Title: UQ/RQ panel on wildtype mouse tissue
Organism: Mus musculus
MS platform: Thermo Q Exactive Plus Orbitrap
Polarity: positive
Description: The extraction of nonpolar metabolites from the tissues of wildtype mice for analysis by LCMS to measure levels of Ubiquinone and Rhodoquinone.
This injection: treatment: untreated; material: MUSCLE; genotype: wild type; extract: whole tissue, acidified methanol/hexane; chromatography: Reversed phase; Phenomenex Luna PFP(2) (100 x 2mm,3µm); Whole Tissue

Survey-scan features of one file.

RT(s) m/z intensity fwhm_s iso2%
332 716.555 2.3e4 25 -
332 689.506 2.0e4 16 -
333 813.645 3.6e4 4 -
333 691.491 2.4e4 8 -
333 660.503 2.3e4 8 -
333 810.545 2.3e4 13 -
333 812.660 4.5e4 5 -
333 833.592 4.4e4 9 -
333 817.606 3.9e4 9 -
333 818.597 2.8e4 14 -
334 827.588 2.4e4 11 -
335 957.697 2.3e4 6 -
335 797.654 3.8e4 6 -
335 672.516 2.5e4 21 -
335 991.715 2.1e4 18 -
335 877.753 1.9e4 8 -
336 965.709 3.3e4 11 -
336 755.572 2.3e4 4 -
336 737.541 2.3e4 11 -
336 970.758 2.2e4 4 -
336 888.773 4.2e4 14 -
337 649.442 4.6e4 9 -
337 770.626 4.0e4 6 -
337 864.634 4.0e4 5 -
337 727.457 2.9e4 6 -
337 758.593 2.7e4 15 -
337 853.722 2.3e4 14 -
337 745.518 2.2e4 8 -
338 699.403 3.3e4 3 -
338 627.386 2.4e4 2 -
338 774.433 4.0e4 7 -
338 853.606 3.1e4 18 -
338 954.718 2.9e4 10 -
338 666.461 2.3e4 4 -
338 844.712 2.2e4 4 -
338 651.457 2.0e4 10 -
339 967.699 4.1e4 6 -
339 679.477 3.5e4 38 -
339 848.630 2.0e4 4 -
339 874.781 2.6e4 25 -
341 811.585 3.0e4 3 -
341 959.702 2.5e4 10 -
341 622.438 2.2e4 14 -
341 646.635 2.8e4 14 40
343 769.596 3.0e4 6 -
343 878.753 1.9e4 18 -
343 673.496 4.5e4 10 -
344 671.469 4.2e4 41 -
344 843.723 4.1e4 8 -
344 639.426 3.7e4 10 -
344 798.669 3.3e4 14 -
344 797.642 2.9e4 8 -
344 635.428 2.8e4 6 -
344 745.515 2.0e4 6 -
344 627.396 1.9e4 18 -
344 956.724 1.9e4 2 -
344 949.671 4.6e4 10 -
344 901.672 3.8e4 6 -
344 829.619 3.5e4 17 -
344 707.477 3.2e4 74 -
344 965.725 3.0e4 7 -
344 771.611 3.0e4 14 -
344 821.615 2.8e4 5 -
344 827.601 2.8e4 14 -
344 797.551 2.6e4 11 -
344 864.770 2.4e4 12 -
344 629.622 2.4e4 4 -
344 748.540 2.4e4 22 -
344 962.714 2.3e4 11 -
344 812.637 2.3e4 17 -
344 964.733 2.0e4 9 -
345 879.604 4.8e4 12 -
345 888.748 4.4e4 7 -
345 616.626 4.0e4 5 -
345 797.652 3.1e4 14 -
345 783.610 3.0e4 11 -
345 957.696 2.7e4 4 -
345 809.601 2.6e4 4 -
345 761.589 2.6e4 33 -
345 667.421 2.2e4 9 -
345 860.690 2.1e4 5 -
345 958.712 2.1e4 9 -
345 851.599 2.0e4 9 -
345 975.730 2.0e4 6 -
345 746.559 1.9e4 9 -
346 785.587 4.5e4 14 -
346 675.498 4.0e4 10 -
346 847.634 3.7e4 19 -
346 793.566 3.5e4 25 -
346 811.569 3.5e4 6 -
346 788.613 3.5e4 34 -
346 757.600 3.5e4 11 -
346 699.396 3.4e4 40 -
346 810.547 2.9e4 15 -
346 661.442 2.9e4 5 -
346 605.532 2.7e4 12 -
346 689.486 2.3e4 7 -
346 750.522 2.1e4 11 -
346 973.750 2.0e4 7 -
346 854.607 2.0e4 10 -
346 637.398 2.0e4 8 -
346 643.454 1.9e4 5 -
346 686.542 1.9e4 33 -
347 825.596 2.6e4 4 -
347 786.611 2.6e4 10 -
347 650.435 2.3e4 11 -
347 831.626 2.1e4 26 -
348 830.625 2.0e4 7 -
348 947.807 4.6e4 3 -
348 900.679 3.1e4 8 -
349 952.724 4.7e4 9 -
349 902.696 3.5e4 4 -
349 629.608 2.2e4 4 -
349 838.635 2.4e4 7 -
350 970.721 3.1e4 14 -
350 956.734 2.3e4 7 -
351 949.677 4.7e4 12 -
351 811.584 3.6e4 6 -
351 930.690 3.1e4 17 -
351 829.621 2.8e4 7 -
351 733.547 2.8e4 9 -
351 783.618 2.7e4 9 -
351 800.574 2.6e4 15 -
351 726.462 2.6e4 6 -
351 960.723 2.4e4 23 -
351 821.615 2.1e4 4 -
351 735.510 2.0e4 7 -
351 710.495 2.0e4 14 -
351 731.425 1.9e4 7 -
351 617.501 1.9e4 19 -
352 737.532 2.5e4 5 -
353 719.482 2.0e4 5 -
353 609.351 2.0e4 6 -
354 845.764 3.2e4 6 -
354 824.684 3.1e4 15 -
354 818.724 1.9e4 7 -
354 691.495 2.5e4 18 -
354 689.503 2.0e4 4 -
355 942.724 3.5e4 17 -
355 829.606 3.0e4 17 -
355 797.662 2.8e4 11 -
355 774.571 2.7e4 6 -
355 687.531 2.3e4 8 -
355 805.578 2.0e4 9 -
356 814.644 4.5e4 36 -
356 879.743 4.1e4 14 -
356 659.531 3.8e4 45 -
356 946.727 3.6e4 4 -
356 823.688 3.5e4 7 -
356 798.666 3.2e4 17 -
356 821.604 2.8e4 13 -
356 656.501 2.7e4 35 -
356 792.555 2.7e4 10 -
356 797.549 2.4e4 11 -
356 751.505 2.2e4 15 -
356 948.687 2.2e4 4 -
357 877.744 4.0e4 12 -
357 856.644 3.8e4 49 -
357 959.696 3.7e4 11 -
357 675.496 3.1e4 6 -
357 793.573 2.9e4 4 -
357 809.576 2.3e4 9 -
357 851.739 2.2e4 6 -
357 785.591 3.9e4 8 -
357 853.723 3.6e4 20 -
357 798.678 2.9e4 4 -
357 650.441 2.5e4 10 -
357 661.446 2.3e4 10 -
358 772.638 2.3e4 15 -
358 750.527 2.1e4 9 -
359 743.437 2.1e4 30 -
359 853.606 2.2e4 12 -
360 771.623 3.8e4 15 -
360 772.652 2.6e4 8 -
360 786.602 2.2e4 9 -
360 811.580 3.1e4 3 -
360 646.458 2.4e4 50 -
360 731.405 2.3e4 9 -
360 633.435 2.0e4 34 -
361 900.778 3.0e4 20 -
361 804.605 2.1e4 22 -
362 901.713 4.7e4 4 -
362 813.619 4.4e4 6 -
362 926.700 4.1e4 9 -
362 843.721 4.1e4 7 -
362 787.583 3.9e4 6 -
362 631.473 3.6e4 35 -
362 946.719 3.6e4 14 -
362 864.621 3.3e4 25 -
362 793.559 3.0e4 6 -
362 827.585 2.9e4 13 -
362 880.752 2.3e4 3 -
362 792.567 2.2e4 9 -
362 831.627 2.1e4 12 -
362 634.649 2.1e4 10 -
362 962.729 1.9e4 6 -
362 949.660 3.6e4 5 -
362 743.590 2.0e4 7 -
363 880.635 2.3e4 15 -
363 878.744 2.0e4 8 -
